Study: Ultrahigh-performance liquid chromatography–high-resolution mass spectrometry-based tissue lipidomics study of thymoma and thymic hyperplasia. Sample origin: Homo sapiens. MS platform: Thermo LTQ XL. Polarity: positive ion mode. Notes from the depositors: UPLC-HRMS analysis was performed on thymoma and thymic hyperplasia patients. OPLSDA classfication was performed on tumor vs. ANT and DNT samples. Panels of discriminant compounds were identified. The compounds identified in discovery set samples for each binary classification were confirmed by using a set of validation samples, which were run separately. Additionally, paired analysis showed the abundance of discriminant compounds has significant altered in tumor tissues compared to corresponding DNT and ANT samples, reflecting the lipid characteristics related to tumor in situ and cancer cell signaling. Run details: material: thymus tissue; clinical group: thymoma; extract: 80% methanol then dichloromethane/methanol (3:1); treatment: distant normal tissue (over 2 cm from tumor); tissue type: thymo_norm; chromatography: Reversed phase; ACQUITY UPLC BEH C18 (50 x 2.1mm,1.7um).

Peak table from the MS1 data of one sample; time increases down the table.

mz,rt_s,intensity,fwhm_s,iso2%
283.018,332,1.0e4,11,-
494.563,332,8.9e3,11,-
802.592,332,7.1e3,16,-
150.112,332,6.3e3,15,-
756.531,332,5.4e3,19,-
294.981,332,4.6e3,30,-
398.986,332,4.6e3,12,-
514.954,332,4.5e3,9,-
198.687,332,4.4e3,27,-
406.916,333,8.0e3,13,-
385.349,333,6.2e3,17,-
756.580,333,4.4e3,9,-
756.520,333,4.2e3,12,-
139.050,333,3.8e3,50,-
584.559,334,5.6e4,8,7
759.560,334,8.3e3,16,-
359.370,334,4.2e3,49,-
832.582,335,3.5e4,8,-
196.813,335,8.1e3,11,-
325.219,335,5.5e3,31,-
198.692,335,5.0e3,11,-
922.634,337,9.9e3,9,-
738.505,337,9.2e3,9,-
198.689,337,4.5e3,20,-
111.091,338,8.1e4,42,-
145.169,338,7.2e4,43,-
904.588,338,4.3e4,11,13
330.336,338,2.6e4,141,-
783.560,338,1.2e4,5,-
703.572,338,1.1e4,12,-
196.810,338,8.4e3,14,-
784.546,338,5.8e3,12,-
273.493,338,5.6e3,27,-
654.564,338,5.5e3,15,-
632.606,338,4.0e3,61,-
834.524,341,7.2e3,12,-
836.563,342,8.1e3,12,-
790.556,342,8.0e3,23,-
386.377,342,4.9e3,11,-
859.532,342,4.0e3,11,-
184.169,343,9.6e3,185,-
680.579,343,3.8e3,14,-
466.533,344,1.2e4,7,-
692.519,344,8.7e3,9,-
369.351,345,7.3e4,9,-
721.583,345,2.4e4,8,10
930.603,345,1.7e4,11,-
470.418,345,6.0e3,64,-
502.290,345,4.3e3,17,-
100.288,347,1.3e4,8,-
102.126,347,7.5e3,10,-
556.564,348,1.4e4,11,-
785.574,350,8.1e3,11,-
782.534,353,4.0e3,10,-
540.520,354,1.5e4,11,-
540.555,354,1.3e4,9,-
540.513,354,1.2e4,11,-
880.588,354,9.8e3,16,26
718.535,354,7.3e3,13,-
540.563,354,6.3e3,6,-
540.505,354,4.5e3,9,-
541.516,354,4.4e3,10,-
115.122,355,7.6e4,5,-
768.551,355,3.4e4,11,12
764.520,355,2.8e4,10,10
196.811,355,6.5e3,8,-
826.593,355,5.2e3,12,-
834.588,355,4.0e3,9,-
832.582,356,2.5e4,12,-
715.572,356,6.9e3,12,-
784.509,356,4.3e3,14,-
852.557,358,3.1e4,11,12
566.548,358,5.3e3,12,-
794.566,359,4.8e3,19,-
111.091,360,6.7e4,4,-
196.814,360,5.9e3,10,-
606.557,360,3.8e3,8,-
652.446,361,7.7e3,11,-
738.504,361,6.3e3,12,-
906.603,362,6.5e3,15,-
174.160,363,8.1e4,18,-
661.641,363,5.3e3,81,-
280.162,364,6.2e3,260,-
524.501,364,3.9e3,13,-
686.553,364,3.8e3,50,-
118.086,366,7.3e4,12,-
719.568,366,4.8e4,10,9
540.156,366,7.8e3,12,-
564.194,367,9.9e3,12,25
536.145,368,5.3e3,11,-
241.252,369,2.7e4,9,-
631.494,369,1.6e4,9,-
536.178,369,6.2e3,6,-
822.598,369,4.7e3,10,-
586.436,369,4.2e3,9,-
283.299,370,2.9e4,9,-
494.491,370,4.9e3,9,-
536.185,370,4.4e3,16,-
174.160,371,7.9e4,7,-
196.810,371,6.5e3,14,-
810.524,371,4.6e3,57,-
760.510,372,3.8e4,15,-
309.314,372,4.9e3,11,-
266.284,373,1.6e4,10,-
740.521,374,2.5e4,13,11
810.590,376,4.9e3,12,-
201.645,377,4.4e3,12,-
714.504,378,8.2e3,11,-
196.812,378,7.1e3,14,-
922.535,378,6.4e3,9,-
810.573,378,3.8e3,10,-
807.530,379,8.1e3,11,-
828.547,379,6.7e3,11,-
102.129,379,3.7e3,9,-
1024.675,380,1.7e4,10,18
781.555,380,4.6e3,8,-
115.122,381,7.7e4,9,-
205.085,381,4.2e3,54,-
770.567,382,1.9e4,12,-
858.597,382,1.6e4,11,20
118.086,383,7.4e4,15,-
582.507,383,2.2e4,9,-
691.573,383,4.4e3,8,-
660.638,384,1.3e4,81,-
554.475,384,8.5e3,11,-
806.536,384,7.1e3,6,-
174.160,386,7.4e4,17,-
792.586,386,1.2e4,22,14
115.122,388,7.6e4,15,-
145.169,388,6.1e4,20,-
510.486,391,4.1e4,8,-
555.543,391,1.1e4,7,-
196.812,392,7.1e3,9,-
750.560,392,4.7e3,14,-
890.571,393,5.9e3,11,-
715.550,394,2.7e4,12,-
703.502,394,1.6e4,4,-
602.563,394,1.2e4,12,-
703.395,394,8.4e3,6,-
841.521,394,8.1e3,15,-
725.553,395,6.0e4,12,-
703.637,395,4.1e4,11,11
703.519,395,3.9e4,9,15
703.535,395,2.6e4,14,-
703.507,395,2.5e4,14,14
704.638,395,1.8e4,12,-
1067.334,395,1.6e4,8,-
703.477,395,1.3e4,14,-
704.496,395,1.1e4,11,-
184.073,395,8.7e3,13,-
685.564,395,8.3e3,13,-
727.560,395,5.7e3,13,-
904.587,395,5.4e3,17,-
704.117,395,4.7e3,5,-
704.385,395,4.3e3,9,-
703.235,395,4.3e3,12,-
766.571,396,1.2e4,10,-
706.507,396,7.2e3,12,-
176.146,396,7.0e3,14,-
176.021,396,6.4e3,10,-
705.748,396,5.8e3,11,-
722.544,396,5.1e3,10,-
703.310,396,4.9e3,11,-
813.527,396,4.0e3,14,-
773.536,397,7.8e4,13,7
703.840,397,7.2e3,8,-
703.302,397,6.9e3,12,-
704.443,397,6.6e3,11,-
703.853,397,6.6e3,8,-
708.555,397,6.1e3,11,-
704.433,397,4.3e3,6,-
728.517,397,4.1e3,10,-
745.540,397,3.7e3,15,-
704.522,398,1.9e4,8,51
175.896,398,1.5e4,15,-
704.537,398,1.3e4,11,-
786.524,398,1.1e4,44,-
196.811,398,1.0e4,5,-
907.513,398,1.0e4,14,-
273.493,398,7.5e3,15,-
776.576,398,6.9e3,11,-
741.526,398,5.7e3,17,-
703.866,398,5.7e3,7,-
703.321,398,5.6e3,9,-
703.337,398,4.7e3,11,-
704.059,398,4.1e3,6,-
703.280,398,4.0e3,10,-
218.138,398,3.8e3,11,-
842.526,398,3.8e3,15,-
726.556,399,2.1e4,12,-
716.051,399,2.0e4,10,-
703.652,399,1.6e4,13,-
1066.832,399,1.3e4,8,-
707.581,399,8.5e3,14,-
704.508,399,7.8e3,16,-
703.383,399,7.5e3,7,-
703.344,399,6.2e3,11,-
703.799,399,6.2e3,11,-
1068.337,399,4.9e3,9,-
703.911,399,4.8e3,10,-
703.880,399,4.5e3,6,-
703.897,399,4.2e3,11,-
703.250,399,4.1e3,13,-
771.569,400,1.1e4,13,-
703.362,400,7.0e3,12,-
703.527,401,3.0e4,12,-
703.350,401,4.9e3,5,-
658.622,401,4.6e3,28,-
862.622,402,6.2e4,10,-
623.484,402,1.2e4,15,-
704.394,402,5.5e3,12,-
704.424,402,3.8e3,11,-
581.560,403,2.2e4,9,-
703.520,403,2.1e4,5,-
622.481,405,3.0e4,13,-
768.589,405,6.3e3,19,-
185.376,405,4.3e3,8,-
783.486,406,6.0e3,17,-
864.627,406,5.4e3,15,-
1146.331,406,4.9e3,9,-
782.749,406,4.9e3,4,-
721.583,406,4.3e3,12,-
782.627,407,2.4e4,7,-
782.674,407,1.8e4,12,-
784.551,407,1.1e4,12,-
755.050,407,9.6e3,10,-
782.766,407,9.2e3,6,-
733.530,407,6.7e3,7,-
782.307,407,5.2e3,13,-
782.608,408,6.8e4,6,-
782.523,408,3.6e4,12,27
783.500,408,1.9e4,12,-
782.469,408,1.7e4,12,-
899.538,408,1.1e4,13,-
782.778,408,9.1e3,10,-
782.358,408,7.9e3,9,-
966.521,408,6.5e3,13,-
782.377,408,6.5e3,12,-
689.558,408,6.3e3,9,-
782.340,408,6.0e3,14,-
782.861,408,5.7e3,12,-
782.317,408,5.6e3,12,-
783.749,408,5.4e3,7,-
782.224,408,4.6e3,9,-
782.273,408,4.4e3,12,-
782.903,408,4.1e3,9,-
730.545,408,4.1e3,8,-
617.914,408,3.8e3,17,-
961.601,408,3.8e3,15,-
783.647,409,1.2e4,13,-
198.693,409,7.4e3,13,-
783.433,409,5.9e3,9,-
195.770,409,5.9e3,10,-
429.108,409,5.7e3,17,-
782.887,409,5.5e3,9,-
782.327,409,5.4e3,9,-
794.060,409,4.5e3,13,-
782.845,409,4.1e3,11,-
790.534,410,6.4e4,12,10
783.516,410,1.6e4,7,-
732.521,410,1.1e4,13,-
783.674,410,9.1e3,11,-
195.895,410,8.2e3,13,-
783.694,410,6.8e3,12,-
820.522,410,6.2e3,10,-
732.611,410,6.0e3,12,-
782.808,410,5.9e3,8,-
782.287,410,5.4e3,7,-
782.268,410,5.3e3,6,-
965.490,410,4.4e3,20,-
758.221,410,4.1e3,6,-
769.593,410,3.9e3,19,-
804.548,411,3.3e4,12,-
783.637,411,1.9e4,10,-
195.645,411,1.7e4,14,-
196.812,411,1.4e4,19,-
198.688,411,6.9e3,13,-
812.593,411,6.8e3,12,-
754.534,411,5.2e3,18,-
817.547,411,4.8e3,6,-
785.118,411,4.6e3,9,-
782.239,411,4.6e3,9,-
782.874,411,4.2e3,8,-
783.729,411,3.7e3,11,-
898.534,412,2.0e4,11,-
808.617,412,1.9e4,12,-
782.477,412,1.8e4,11,-
808.552,412,1.7e4,13,-
808.542,412,1.3e4,11,-
870.539,412,6.7e3,13,-
793.560,412,4.8e3,8,-
733.535,412,4.5e3,10,-
783.420,412,4.2e3,9,-
799.550,412,4.2e3,8,-
782.143,412,3.9e3,5,-
782.449,413,1.6e4,12,-
196.814,413,1.4e4,6,-
782.650,413,1.3e4,10,-
783.687,413,5.4e3,13,-
1032.515,413,4.9e3,13,-
732.503,413,4.6e3,16,-
783.735,413,4.5e3,9,-
146.165,413,4.4e3,37,-
783.833,413,4.1e3,6,-
938.527,413,3.8e3,12,-
782.615,414,4.6e4,11,-
732.591,414,7.6e3,11,-
830.563,414,5.9e3,13,-
202.148,414,4.6e3,13,-
822.599,414,4.2e3,14,-
661.525,415,1.0e4,10,-
782.481,415,9.2e3,4,-
742.572,415,5.3e3,14,-
924.552,415,5.1e3,11,-
782.821,415,4.7e3,9,-
808.635,416,8.9e3,6,-
808.663,416,5.5e3,16,-
904.587,416,5.4e3,15,-
929.591,417,4.6e3,11,-
708.509,418,1.5e4,14,-
808.556,418,1.4e4,5,-
359.370,418,4.1e3,11,-
782.514,419,1.2e4,5,-
429.404,420,5.6e4,12,-
104.106,420,1.0e4,9,-
530.346,420,9.8e3,13,-
928.588,420,8.3e3,12,-
658.622,420,5.5e3,14,-
522.522,420,4.0e3,8,-
572.486,421,6.7e3,10,-
460.267,421,4.9e3,12,-
436.341,422,3.8e4,11,-
606.507,422,6.3e3,13,-
494.564,422,5.5e3,45,-
634.538,422,5.5e3,7,-
709.513,423,5.6e3,25,-
196.815,424,9.9e3,11,-
937.604,425,5.2e3,22,-
759.662,426,1.4e4,4,-
758.057,426,3.8e3,7,-
965.598,426,3.8e3,4,-
758.527,427,7.6e4,13,-
758.401,427,1.9e4,14,-
758.755,427,1.2e4,5,-
759.708,427,9.4e3,10,-
796.521,427,9.0e3,15,-
758.980,427,8.8e3,12,-
876.540,427,5.6e3,15,-
760.753,427,4.9e3,8,-
760.912,427,4.0e3,6,-
781.619,427,3.9e3,12,-
780.549,428,7.1e4,23,-
759.608,428,6.3e4,14,-
758.432,428,2.3e4,13,-
1172.829,428,1.5e4,8,-
168.573,428,1.3e4,7,-
758.942,428,1.1e4,11,-
762.592,428,1.1e4,8,-
758.203,428,1.1e4,5,-
758.298,428,1.0e4,6,-
758.143,428,9.6e3,8,62
759.000,428,9.2e3,5,-
794.550,428,8.6e3,12,-
623.485,428,8.2e3,16,-
759.268,428,5.8e3,13,-
760.898,428,4.4e3,5,-
761.308,428,4.0e3,15,-
759.598,428,6.5e4,10,-
759.641,428,4.2e4,4,-
758.353,428,2.5e4,6,-
758.781,428,2.1e4,10,-
196.817,428,2.0e4,10,-
758.796,428,1.9e4,9,-
846.540,428,1.3e4,12,-
759.363,428,1.1e4,10,-
758.215,428,1.1e4,10,-
758.851,428,1.0e4,11,-
1158.329,428,9.8e3,12,-
758.915,428,9.2e3,14,-
758.836,428,9.0e3,14,-
758.237,428,9.0e3,7,43
758.906,428,8.4e3,15,-
759.037,428,6.7e3,9,-
1008.513,428,6.7e3,21,-
759.134,428,6.6e3,7,-
752.541,428,6.5e3,14,-
757.979,428,6.2e3,7,-
759.831,428,5.8e3,18,-
764.673,428,5.3e3,15,-
759.114,428,5.3e3,10,-
778.040,428,5.2e3,14,-
813.545,428,5.2e3,18,-
757.659,428,4.6e3,9,-
759.846,428,4.4e3,9,-
189.770,429,1.9e4,11,-
283.741,429,1.8e4,15,-
168.461,429,1.2e4,7,-
198.689,429,1.2e4,11,-
758.811,429,1.2e4,15,-
758.290,429,1.1e4,11,-
